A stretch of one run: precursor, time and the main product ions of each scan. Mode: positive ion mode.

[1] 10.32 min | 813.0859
strong (>30%): 117.091 157.104 184.076 186.125 244.165 331.209 337.102 389.256 447.296 505.336 563.383 621.414 679.480 737.522 795.545
medium (5-30%): 273.186 448.301

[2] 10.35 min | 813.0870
strong (>30%): 117.090 175.129 389.251 447.293 505.334 563.378 621.415 679.463 737.510 738.507 795.541

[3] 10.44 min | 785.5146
strong (>30%): 785.513
weak (<5%): 87.044 184.070 200.123 229.147 284.818 417.242 475.286 533.329 591.382 707.454 708.456 762.514 763.010 783.537

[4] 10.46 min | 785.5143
strong (>30%): 785.514
weak (<5%): 87.046 200.123 359.201 417.254 475.283 533.334 591.374 649.421 707.454 762.505 763.020 763.488

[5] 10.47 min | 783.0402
strong (>30%): 87.044 200.130 417.246 475.293 533.325 591.375 649.412 762.509 763.018 763.521

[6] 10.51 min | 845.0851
strong (>30%): 845.085
medium (5-30%): 843.573
weak (<5%): 115.074 117.091 157.104 175.132 186.124 215.145 389.249 447.291 505.336 506.341 563.376 564.389 621.416 679.469 680.471 737.505 795.546

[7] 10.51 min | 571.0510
strong (>30%): 570.719 571.055 571.389
medium (5-30%): 570.044 570.379 571.287

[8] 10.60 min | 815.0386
strong (>30%): 815.037
weak (<5%): 87.043 200.121 417.253 475.291 533.334 591.378 649.413 650.392 707.450 765.489 766.487 791.524 792.031 812.560

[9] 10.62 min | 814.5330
strong (>30%): 814.535
weak (<5%): 87.043 200.122 203.125 341.197 417.241 475.293 533.308 533.343 591.355 649.417 707.451 708.456 765.499 791.539 792.031 792.544 812.569

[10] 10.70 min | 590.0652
strong (>30%): 590.067
medium (5-30%): 587.545
weak (<5%): 154.083 389.255 438.283 588.562

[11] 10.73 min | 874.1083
strong (>30%): 874.104
medium (5-30%): 872.584
weak (<5%): 117.091 157.104 175.134 186.126 215.142 233.177 291.216 389.258 447.296 505.334 563.378 564.388 621.420 622.411 679.463 680.457 737.495 738.495 795.544 853.585

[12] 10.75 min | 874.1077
strong (>30%): 874.105
medium (5-30%): 872.594
weak (<5%): 117.092 175.131 186.125 215.145 244.171 291.220 331.207 389.257 447.289 448.303 505.339 563.376 564.378 621.422 622.424 679.469 680.464 737.498 795.543 853.588

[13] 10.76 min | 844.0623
strong (>30%): 844.059
weak (<5%): 87.045 157.123 200.119 206.143 258.162 341.193 417.247 475.291 533.326 534.328 591.375 649.409 707.461 765.494 766.517 820.549 821.044 821.562 823.544 841.071 841.577

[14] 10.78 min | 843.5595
strong (>30%): 843.556
weak (<5%): 87.044 99.080 157.120 200.118 203.135 417.245 475.285 476.290 533.341 534.334 591.368 649.413 650.416 707.457 708.479 765.499 820.556 821.053 823.512 823.543 841.086

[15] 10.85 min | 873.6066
strong (>30%): 873.602
medium (5-30%): 621.413
weak (<5%): 563.378 844.063

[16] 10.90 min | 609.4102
strong (>30%): 609.414
medium (5-30%): 607.531
weak (<5%): 409.266 496.337

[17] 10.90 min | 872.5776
strong (>30%): 872.578
weak (<5%): 87.043 157.123 200.122 206.139 417.246 475.291 533.329 534.335 591.367 649.419 707.461 708.457 765.500 823.540 824.553 870.101 870.598

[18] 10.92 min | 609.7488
strong (>30%): 609.748
weak (<5%): 310.316 351.225 409.270 447.298 563.380

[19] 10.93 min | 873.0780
strong (>30%): 873.080
weak (<5%): 87.045 99.081 200.118 203.127 229.145 417.246 475.289 533.328 534.335 591.377 649.415 650.418 707.453 708.454 765.499 823.534 824.542 870.089 870.565 870.606 871.094

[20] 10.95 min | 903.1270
strong (>30%): 903.127
medium (5-30%): 901.599
weak (<5%): 117.090 157.105 157.122 175.132 186.123 244.168 390.251 447.297 505.336 563.374 564.383 621.421 622.425 679.467 737.500 738.501 795.551 796.543 853.586 873.079

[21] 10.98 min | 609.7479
strong (>30%): 609.749
weak (<5%): 389.254 447.298 467.308 467.807 496.330 505.337 563.382

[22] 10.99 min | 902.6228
strong (>30%): 902.626
weak (<5%): 117.092 157.107 175.133 186.124 215.148 233.176 273.192 389.253 447.294 505.337 506.337 563.380 621.418 679.462 737.505 795.542 796.556 853.582 872.587 900.143 900.628

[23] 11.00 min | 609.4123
strong (>30%): 609.414
weak (<5%): 157.106 331.208 351.226 380.247 389.250 438.285 447.297 467.314 467.812 496.334 505.331 563.370

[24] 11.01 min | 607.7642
strong (>30%): 186.121 342.216 409.266 438.291 447.293 466.297 467.305 563.379 605.436

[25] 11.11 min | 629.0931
strong (>30%): 629.094
weak (<5%): 313.201 447.292 467.311

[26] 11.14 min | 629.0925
strong (>30%): 629.096
weak (<5%): 157.102 380.244 389.253 438.286 447.297 496.331 505.338 621.425

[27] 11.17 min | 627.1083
strong (>30%): 624.035 624.379
medium (5-30%): 117.089 157.104 233.176 331.208 380.245 389.253 438.288 447.295 467.309 496.336 505.330 525.853 621.425 623.030 623.389 625.037 625.301 625.375

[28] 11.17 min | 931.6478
strong (>30%): 931.644
weak (<5%): 117.092 157.102 157.124 175.131 233.174 313.197 389.245 447.290 448.289 505.327 563.378 621.415 679.469 680.453 795.548 796.551 902.104 911.640 929.685

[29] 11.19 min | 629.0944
strong (>30%): 629.095
weak (<5%): 117.092 313.197 342.226 371.239 380.252 381.251 389.250 409.261 409.764 438.290 438.797 447.293 467.316 467.812 487.320 496.333 496.830 505.337 563.378 585.537 621.419

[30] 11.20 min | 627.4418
strong (>30%): 389.249 447.295 467.308 467.810 505.338 563.376 621.421 624.039 624.382 625.389
medium (5-30%): 186.123 233.173 313.201 371.254 380.247 409.272 409.763 438.289 525.360 622.419 625.042 625.306

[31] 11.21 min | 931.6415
strong (>30%): 931.643
weak (<5%): 115.076 117.091 157.121 186.124 215.148 389.252 390.255 447.293 475.283 505.345 563.381 621.420 622.411 679.461 737.507 795.543 796.557 853.591 929.642

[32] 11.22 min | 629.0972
strong (>30%): 629.094
weak (<5%): 117.091 313.202 331.209 380.246 380.747 389.250 409.269 409.767 438.291 447.290 496.320 505.333 525.365 554.369 563.379 621.416 622.425

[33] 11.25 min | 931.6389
strong (>30%): 931.637
weak (<5%): 87.046 99.081 157.121 389.254 475.284 533.334 563.376 591.370 621.417 649.412 679.466 680.461 707.450 708.453 737.506 765.498 795.539 881.577 928.134 928.638 929.154

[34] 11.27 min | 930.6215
strong (>30%): 930.619
weak (<5%): 87.044 117.093 157.126 186.123 200.122 229.142 359.200 417.242 475.287 533.325 591.369 649.413 679.456 707.459 708.455 737.501 765.494 823.536 824.546 908.115 928.648

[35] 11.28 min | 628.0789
strong (>30%): 628.076
medium (5-30%): 135.003 351.223 371.242 380.254 447.292 467.320 496.333 505.337 612.739 621.417 625.379
weak (<5%): 389.240 466.297 510.326 563.382 613.064 625.326

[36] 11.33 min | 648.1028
strong (>30%): 647.438 648.108 648.441
medium (5-30%): 647.774

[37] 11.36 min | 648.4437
strong (>30%): 648.440
weak (<5%): 135.004 389.253 409.273 438.289

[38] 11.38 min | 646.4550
strong (>30%): 47.021 117.090 342.219 351.224 380.247 409.274 438.292 438.796 447.296 467.313 467.815 505.339 525.345 621.424

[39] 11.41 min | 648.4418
strong (>30%): 648.441
weak (<5%): 175.133 176.066 186.124 337.114 351.726 371.250 380.245 389.250 409.265 409.775 438.291 438.797 447.295 448.299 467.310 505.330 525.352 563.384 583.388 621.419 632.757

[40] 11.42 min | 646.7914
strong (>30%): 117.092 175.136 186.125 233.181 380.251 389.250 409.273 429.283 438.286 447.296 467.309 505.344 525.359 554.870 563.376 621.417 632.420

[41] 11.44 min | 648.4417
strong (>30%): 648.441
weak (<5%): 117.090 175.133 331.207 371.245 389.254 394.244 409.265 409.762 429.287 438.292 438.792 447.293 467.311 496.333 496.825 505.335 554.875 563.381 621.419 632.093 632.423

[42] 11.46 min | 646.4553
strong (>30%): 99.080 117.090 175.134 186.123 351.227 389.251 409.269 438.286 447.292 467.308 475.293 496.310 505.334 506.338 510.328 525.352 563.386 591.369 621.422 632.082 632.434 632.756

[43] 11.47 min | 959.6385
strong (>30%): 959.639
medium (5-30%): 957.666
weak (<5%): 99.080 117.095 157.104 200.122 206.138 417.247 475.286 533.326 563.380 591.373 649.417 650.414 679.442 707.451 765.486 766.495 823.534 853.591 881.575 957.159

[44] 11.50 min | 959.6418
strong (>30%): 959.640
medium (5-30%): 957.668
weak (<5%): 99.081 157.124 200.123 206.141 258.169 389.251 475.292 476.278 533.335 591.371 649.418 650.415 679.460 707.461 765.489 766.494 795.540 823.552 882.593 957.166

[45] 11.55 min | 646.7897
strong (>30%): 135.004 175.135 389.249 409.271 447.292 467.315 467.803 505.334 621.417 628.490 632.091 632.422

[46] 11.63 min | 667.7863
strong (>30%): 667.789
weak (<5%): 87.044 135.000 175.132 311.299 394.245 409.267 409.769 423.264 438.288 447.293 467.313 467.813 475.284 503.318 531.318 563.369 621.443 651.438 651.771 652.109 652.431

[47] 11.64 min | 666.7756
strong (>30%): 666.773
medium (5-30%): 394.237 438.294 447.295 452.787 467.305 649.401 651.435 651.758
weak (<5%): 481.298 652.107

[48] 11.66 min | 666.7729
strong (>30%): 666.772
weak (<5%): 87.047 175.132 176.069 351.231 389.257 409.271 417.242 423.269 438.289 447.290 452.287 467.308 496.325 591.368 621.419 649.424 651.440 651.770 652.095 652.448 663.418

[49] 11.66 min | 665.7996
strong (>30%): 438.288 467.307 475.284 651.437 651.767 652.103
medium (5-30%): 176.066 351.232 380.246 394.246 438.783 447.297 467.818 563.371 583.392 621.393 621.437 652.432 663.477

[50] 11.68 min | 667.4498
strong (>30%): 667.451
weak (<5%): 371.232 380.743 389.251 409.267 409.770 417.248 423.265 438.286 438.799 447.293 467.313 475.287 481.802 505.340 533.329 563.379 591.367 621.408 651.439 651.765 652.104

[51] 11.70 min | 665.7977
strong (>30%): 186.123 389.260 409.779 438.293 438.788 447.291 481.310 591.375 621.417 651.431 651.771 652.109
medium (5-30%): 117.092 157.124 351.719 394.246 409.262 475.281 496.336 510.327 563.382 649.417

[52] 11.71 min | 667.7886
strong (>30%): 667.789
weak (<5%): 313.200 342.218 389.254 409.269 409.767 417.237 423.265 438.285 438.802 447.292 452.785 467.307 496.330 525.353 533.333 591.378 649.406 651.436 651.768 652.101 652.457

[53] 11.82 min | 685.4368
strong (>30%): 685.437
weak (<5%): 683.446

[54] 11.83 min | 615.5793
strong (>30%): 615.579
weak (<5%): 135.000

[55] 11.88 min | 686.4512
strong (>30%): 686.452
medium (5-30%): 671.125
weak (<5%): 135.002 417.241 423.267 438.291 452.290 452.791 475.282 481.308 533.326 539.353 591.383 626.394 655.785 667.457 667.786 670.804 671.469 683.380 683.439 684.441

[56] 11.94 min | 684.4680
strong (>30%): 135.002 380.244 423.256 438.280 447.292 475.290 481.311 496.329 505.344 510.325 554.370 559.520 591.366 649.417 670.780 671.113 671.448 671.788
medium (5-30%): 365.222 389.262 510.825 679.462

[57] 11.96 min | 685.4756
strong (>30%): 157.119 380.247 417.247 447.293 452.288 467.310 467.803 496.327 559.521 563.373 621.423 649.408 651.762 670.793 671.114 671.453 671.791 683.447
medium (5-30%): 87.046 175.135 448.290 452.791

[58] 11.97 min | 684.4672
strong (>30%): 135.004 409.264 409.771 417.250 423.266 438.284 438.793 447.291 452.786 467.317 475.274 481.296 496.835 510.325 559.525 670.785 671.118 671.455 679.461 681.413 682.379 684.463

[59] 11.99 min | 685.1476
strong (>30%): 135.006 176.065 351.225 389.247 409.271 438.284 438.786 447.296 467.310 496.329 505.334 525.356 554.371 559.373 559.507 563.380 621.413 670.779 671.112 671.457 679.455 683.436

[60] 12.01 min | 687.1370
strong (>30%): 687.136
medium (5-30%): 685.439
weak (<5%): 244.164 371.241 389.251 409.268 423.258 438.288 438.799 452.290 467.307 467.811 496.336 497.333 525.840 622.435 670.767 671.123 671.463 679.462 684.438 685.277

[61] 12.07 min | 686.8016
strong (>30%): 686.802
weak (<5%): 135.002 162.053 176.068 371.240 380.242 389.244 409.271 409.769 438.287 447.284 467.308 496.328 505.330 525.354 554.369 554.858 563.373 621.423 670.788 679.468

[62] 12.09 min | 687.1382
strong (>30%): 687.136
medium (5-30%): 685.435
weak (<5%): 117.090 157.101 162.051 175.135 176.069 389.258 409.268 438.291 438.782 447.293 467.310 496.329 496.840 525.351 621.431 670.792 671.115 679.455

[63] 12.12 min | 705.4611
strong (>30%): 705.465
medium (5-30%): 649.421 686.800 687.144 687.469 690.138 690.471
weak (<5%): 452.290 452.787 475.289 687.802 690.796

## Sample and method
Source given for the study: food fermentation metagenome
Instrument: maXis
Preparation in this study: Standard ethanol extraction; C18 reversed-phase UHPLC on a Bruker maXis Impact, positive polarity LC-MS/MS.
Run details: extract: ethanol; method: C18 RP-UHPLC, positive, maXis Impact; material: midnight moon cheese; food category: Cheese_goat_semi_hard_or_soft
Dataset: GFOP - Food - Plate7 cheese
MassIVE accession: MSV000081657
